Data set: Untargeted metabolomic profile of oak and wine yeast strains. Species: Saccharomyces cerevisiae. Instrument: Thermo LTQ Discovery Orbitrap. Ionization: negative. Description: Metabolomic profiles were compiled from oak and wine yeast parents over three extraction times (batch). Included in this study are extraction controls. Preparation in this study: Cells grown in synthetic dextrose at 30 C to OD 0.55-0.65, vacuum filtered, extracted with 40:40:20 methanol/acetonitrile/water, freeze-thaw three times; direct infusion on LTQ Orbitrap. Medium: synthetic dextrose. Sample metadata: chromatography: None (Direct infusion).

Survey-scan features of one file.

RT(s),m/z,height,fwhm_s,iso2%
14,163.742,7.4e4,10,-
14,195.714,6.8e4,4,-
14,232.902,5.3e4,11,-
14,281.978,3.3e4,3,-
15,325.125,1.0e5,6,-
15,168.991,9.8e4,7,-
15,163.816,7.4e4,6,-
15,338.988,6.5e4,10,-
15,72.799,6.4e4,4,-
15,532.997,5.7e4,6,-
15,354.152,5.6e4,5,-
15,319.925,3.9e4,4,-
15,206.947,3.3e4,5,-
15,128.036,3.0e5,14,-
15,156.991,1.1e5,11,-
15,194.947,8.3e4,10,-
15,163.763,7.2e4,8,-
15,655.741,6.4e4,2,-
15,163.748,5.2e4,8,-
15,677.497,4.1e4,5,-
15,72.764,3.9e4,6,-
15,656.083,3.6e4,2,-
15,278.036,3.6e4,5,-
16,359.119,2.7e5,8,-
16,217.012,9.1e4,9,-
16,270.849,4.4e4,10,-
16,308.795,4.4e4,10,-
16,81.644,2.6e4,12,-
16,655.473,2.0e5,5,-
16,163.836,7.1e4,21,-
16,163.888,7.0e4,5,-
16,163.926,5.7e4,5,-
16,72.850,3.8e4,10,-
16,118.942,2.4e4,4,-
17,366.109,9.4e4,8,-
17,163.904,9.3e4,9,-
17,163.930,6.9e4,4,-
17,397.075,6.8e4,10,-
17,72.843,6.5e4,7,-
17,184.002,5.8e4,10,-
